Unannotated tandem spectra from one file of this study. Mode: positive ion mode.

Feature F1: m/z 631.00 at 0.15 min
199.058   5 / 263.050   100 / 369.110   4 / 374.081   22 / 392.104   6 / 466.109   7 / 567.107   46 / 613.137   23

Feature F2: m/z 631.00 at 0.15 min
199.014   7 / 263.046   100 / 369.123   5 / 374.074   21 / 392.065   5 / 466.137   8 / 567.126   51 / 613.120   24

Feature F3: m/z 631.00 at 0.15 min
198.984   6 / 262.993   100 / 369.066   4 / 374.024   20 / 392.016   5 / 466.070   6 / 567.035   44 / 613.058   22

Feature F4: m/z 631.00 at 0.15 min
198.991   6 / 263.060   100 / 369.106   4 / 374.048   19 / 392.081   5 / 466.104   6 / 567.104   43 / 613.119   20

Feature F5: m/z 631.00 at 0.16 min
198.924   6 / 262.983   100 / 369.062   5 / 374.045   19 / 392.015   5 / 466.024   6 / 567.020   41 / 613.023   21

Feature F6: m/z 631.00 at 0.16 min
198.981   6 / 263.041   100 / 369.116   5 / 374.026   18 / 392.049   4 / 466.062   5 / 567.067   40 / 613.074   22

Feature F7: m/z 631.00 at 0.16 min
198.994   6 / 263.056   100 / 369.112   5 / 374.069   21 / 392.077   6 / 466.138   7 / 567.113   44 / 613.130   22

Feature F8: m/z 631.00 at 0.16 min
199.001   5 / 263.038   100 / 374.070   19 / 392.055   5 / 466.081   7 / 567.072   42 / 613.071   24

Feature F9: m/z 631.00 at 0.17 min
198.966   6 / 263.015   100 / 369.094   5 / 374.021   19 / 392.029   5 / 466.080   7 / 567.055   43 / 613.043   23

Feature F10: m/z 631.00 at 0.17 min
199.023   6 / 263.091   100 / 369.182   5 / 374.096   18 / 392.112   6 / 466.144   6 / 567.156   45 / 613.135   21

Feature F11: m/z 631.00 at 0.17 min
198.950   6 / 263.010   100 / 369.072   4 / 374.026   19 / 392.036   5 / 466.045   7 / 567.033   48 / 613.047   21

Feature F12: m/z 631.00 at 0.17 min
198.983   6 / 263.017   100 / 369.152   4 / 374.042   21 / 392.085   5 / 466.099   7 / 567.092   44 / 613.101   22

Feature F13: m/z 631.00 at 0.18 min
198.940   6 / 263.007   100 / 369.060   5 / 374.042   20 / 392.040   5 / 466.101   7 / 567.027   48 / 613.066   22

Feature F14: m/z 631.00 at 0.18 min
198.997   7 / 263.025   100 / 369.076   5 / 374.073   18 / 392.058   5 / 466.107   6 / 567.088   44 / 613.088   22

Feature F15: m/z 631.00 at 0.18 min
198.985   5 / 263.012   100 / 369.064   6 / 374.048   20 / 392.044   5 / 466.038   7 / 567.026   43 / 613.064   24

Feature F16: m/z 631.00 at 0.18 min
198.943   6 / 263.012   100 / 369.072   5 / 374.022   21 / 392.099   6 / 466.073   7 / 567.055   41 / 613.051   23

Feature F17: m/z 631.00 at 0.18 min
199.000   5 / 263.051   100 / 369.135   5 / 374.073   20 / 392.065   5 / 466.093   7 / 567.107   44 / 613.109   23

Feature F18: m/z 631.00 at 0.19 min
198.950   6 / 263.000   100 / 369.068   5 / 374.051   21 / 392.047   6 / 466.079   8 / 567.057   46 / 613.081   23

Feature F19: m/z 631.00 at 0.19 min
198.977   5 / 263.036   100 / 374.052   20 / 392.046   5 / 466.094   5 / 567.078   44 / 613.083   22

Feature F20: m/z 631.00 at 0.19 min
199.080   6 / 263.088   100 / 369.126   4 / 374.082   20 / 466.127   6 / 567.121   42 / 613.129   21

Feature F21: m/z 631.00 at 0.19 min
198.990   6 / 263.054   100 / 369.150   4 / 374.081   19 / 392.089   5 / 466.108   7 / 567.136   46 / 613.153   22

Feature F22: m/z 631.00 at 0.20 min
199.078   5 / 263.031   100 / 369.137   5 / 374.043   19 / 392.073   6 / 466.100   6 / 567.097   44 / 613.109   22

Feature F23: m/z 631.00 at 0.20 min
198.949   5 / 263.003   100 / 369.078   5 / 374.028   19 / 392.071   5 / 466.016   7 / 567.057   43 / 613.037   19

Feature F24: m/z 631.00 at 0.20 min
199.003   7 / 262.994   100 / 369.051   4 / 374.054   19 / 392.015   5 / 466.082   7 / 567.045   42 / 613.053   20

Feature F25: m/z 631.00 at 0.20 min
198.980   6 / 263.033   100 / 369.099   5 / 374.038   18 / 392.045   4 / 466.081   7 / 567.049   45 / 613.094   22

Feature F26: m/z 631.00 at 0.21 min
199.006   6 / 263.080   100 / 369.133   5 / 374.099   20 / 392.183   4 / 466.128   7 / 567.137   40 / 613.151   21

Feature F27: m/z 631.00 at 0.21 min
198.946   6 / 263.007   100 / 369.089   4 / 374.039   19 / 392.023   6 / 466.027   6 / 567.022   43 / 613.041   22

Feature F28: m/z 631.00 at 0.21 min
198.974   6 / 263.013   100 / 369.081   5 / 374.039   21 / 392.033   5 / 466.072   7 / 567.079   49 / 613.088   22

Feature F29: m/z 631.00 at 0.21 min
198.982   5 / 263.053   100 / 369.113   4 / 374.049   18 / 392.047   5 / 466.108   6 / 567.118   46 / 613.128   22

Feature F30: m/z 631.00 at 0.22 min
198.991   5 / 263.031   100 / 369.124   4 / 374.058   19 / 392.080   6 / 466.093   7 / 567.080   47 / 613.110   23

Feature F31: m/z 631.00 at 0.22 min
199.088   6 / 263.028   100 / 369.137   5 / 374.072   21 / 392.075   5 / 466.083   7 / 567.125   48 / 613.140   23

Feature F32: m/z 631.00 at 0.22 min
199.038   5 / 263.019   100 / 369.096   4 / 374.055   18 / 392.053   5 / 466.116   7 / 567.074   42 / 613.077   22

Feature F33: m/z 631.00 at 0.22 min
199.025   5 / 263.007   100 / 369.073   4 / 374.042   20 / 392.028   5 / 466.071   7 / 567.069   49 / 613.070   24

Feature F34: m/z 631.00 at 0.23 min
198.954   5 / 263.056   100 / 369.097   5 / 374.067   20 / 392.009   6 / 466.091   7 / 567.078   41 / 613.115   24

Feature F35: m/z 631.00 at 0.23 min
199.066   5 / 263.008   100 / 369.110   5 / 374.043   19 / 392.018   6 / 466.077   7 / 567.053   40 / 613.077   22

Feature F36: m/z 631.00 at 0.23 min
198.976   6 / 263.016   100 / 369.130   5 / 374.051   22 / 392.003   5 / 466.051   7 / 567.016   45 / 613.045   24

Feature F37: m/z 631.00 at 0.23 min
198.984   6 / 263.002   100 / 374.037   19 / 392.011   5 / 466.067   6 / 567.041   41 / 613.034   21

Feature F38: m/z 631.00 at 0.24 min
198.983   5 / 263.006   100 / 374.055   18 / 392.066   5 / 466.183   6 / 567.081   44 / 613.080   20

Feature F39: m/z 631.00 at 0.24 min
199.006   5 / 263.043   100 / 369.144   5 / 374.086   21 / 392.102   6 / 466.116   7 / 567.131   41 / 613.153   24

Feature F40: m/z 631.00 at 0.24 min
199.003   5 / 263.055   100 / 369.092   4 / 374.085   19 / 392.064   5 / 466.114   6 / 567.117   43 / 613.117   22

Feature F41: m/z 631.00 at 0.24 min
198.977   5 / 263.021   100 / 369.075   4 / 374.030   18 / 392.043   5 / 466.098   7 / 567.058   39 / 613.064   21

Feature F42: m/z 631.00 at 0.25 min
198.957   5 / 263.001   100 / 369.097   4 / 374.044   19 / 392.071   5 / 466.068   7 / 567.032   45 / 613.051   23

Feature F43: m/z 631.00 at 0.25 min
199.076   5 / 263.077   100 / 369.147   5 / 374.069   18 / 392.091   6 / 466.165   7 / 567.144   43 / 613.133   22

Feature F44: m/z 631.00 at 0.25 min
198.973   5 / 263.036   100 / 369.090   4 / 374.075   20 / 392.059   5 / 466.064   8 / 567.077   40 / 613.044   20

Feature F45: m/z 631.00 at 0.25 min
198.975   5 / 262.991   100 / 369.051   5 / 374.005   19 / 392.023   5 / 466.062   6 / 567.049   38 / 613.061   21

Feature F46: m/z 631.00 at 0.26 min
198.994   6 / 263.001   100 / 369.063   4 / 374.022   19 / 392.027   5 / 466.061   6 / 567.041   43 / 613.043   23

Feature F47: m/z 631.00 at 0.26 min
198.993   5 / 263.032   100 / 369.138   4 / 374.076   17 / 392.110   5 / 466.109   6 / 567.119   41 / 613.127   21

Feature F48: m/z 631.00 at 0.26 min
198.976   6 / 263.015   100 / 369.115   4 / 374.065   18 / 392.103   5 / 466.093   6 / 567.048   40 / 613.075   22

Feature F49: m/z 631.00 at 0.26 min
198.937   6 / 262.993   100 / 369.061   4 / 374.048   18 / 392.030   5 / 466.055   6 / 567.021   40 / 613.044   20

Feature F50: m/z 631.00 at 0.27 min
198.985   5 / 263.000   100 / 369.103   6 / 374.038   20 / 392.037   7 / 466.049   7 / 567.049   45 / 613.077   25

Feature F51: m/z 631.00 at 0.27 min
198.980   6 / 263.021   100 / 369.046   5 / 374.053   20 / 392.056   5 / 466.039   6 / 567.058   44 / 613.049   21

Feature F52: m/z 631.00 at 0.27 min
199.037   7 / 263.048   100 / 369.116   5 / 374.078   21 / 392.098   5 / 466.131   8 / 567.112   45 / 613.128   23

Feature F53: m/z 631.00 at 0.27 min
198.973   6 / 263.033   100 / 369.076   4 / 374.056   20 / 391.999   5 / 466.079   7 / 567.038   46 / 613.077   22

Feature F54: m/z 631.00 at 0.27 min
199.004   5 / 263.035   100 / 369.101   5 / 374.061   21 / 392.105   5 / 466.102   7 / 567.094   43 / 613.107   21

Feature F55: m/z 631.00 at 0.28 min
198.970   6 / 263.027   100 / 369.090   5 / 374.066   22 / 392.073   5 / 466.121   7 / 567.071   42 / 613.102   24

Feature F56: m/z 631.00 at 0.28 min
198.982   5 / 263.033   100 / 369.123   5 / 374.067   19 / 392.069   5 / 466.108   7 / 567.101   45 / 613.090   21

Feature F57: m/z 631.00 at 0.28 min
199.027   5 / 263.017   100 / 369.113   4 / 374.030   21 / 392.028   5 / 466.058   7 / 567.086   41 / 613.073   23

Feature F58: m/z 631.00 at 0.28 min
198.964   5 / 263.023   100 / 369.208   4 / 374.046   19 / 392.077   5 / 466.067   6 / 567.088   44 / 613.085   25

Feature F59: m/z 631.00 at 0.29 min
198.956   5 / 262.995   100 / 369.060   5 / 374.039   17 / 392.040   4 / 466.060   6 / 567.028   40 / 613.029   22

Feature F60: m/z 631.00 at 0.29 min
199.007   5 / 263.027   100 / 374.089   19 / 392.096   6 / 466.108   7 / 567.079   39 / 613.109   24

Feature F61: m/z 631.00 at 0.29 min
199.000   6 / 263.033   100 / 369.077   4 / 374.034   21 / 392.061   6 / 466.091   6 / 567.056   40 / 613.110   24

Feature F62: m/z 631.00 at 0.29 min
199.022   6 / 263.052   100 / 374.101   20 / 392.120   6 / 466.130   7 / 567.160   51 / 613.167   23

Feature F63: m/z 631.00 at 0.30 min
198.990   5 / 263.020   100 / 369.108   5 / 374.037   19 / 392.047   5 / 466.077   6 / 567.034   40 / 613.081   24

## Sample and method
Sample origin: Xenorhabdus nematophila
MS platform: LTQ Velos
This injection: method: LTQ Velos LC-MS/MS
Data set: desferrioxamine Xenorhabdus
Keywords: Xenorhabdus, Siderorophore, Desferrioxamine
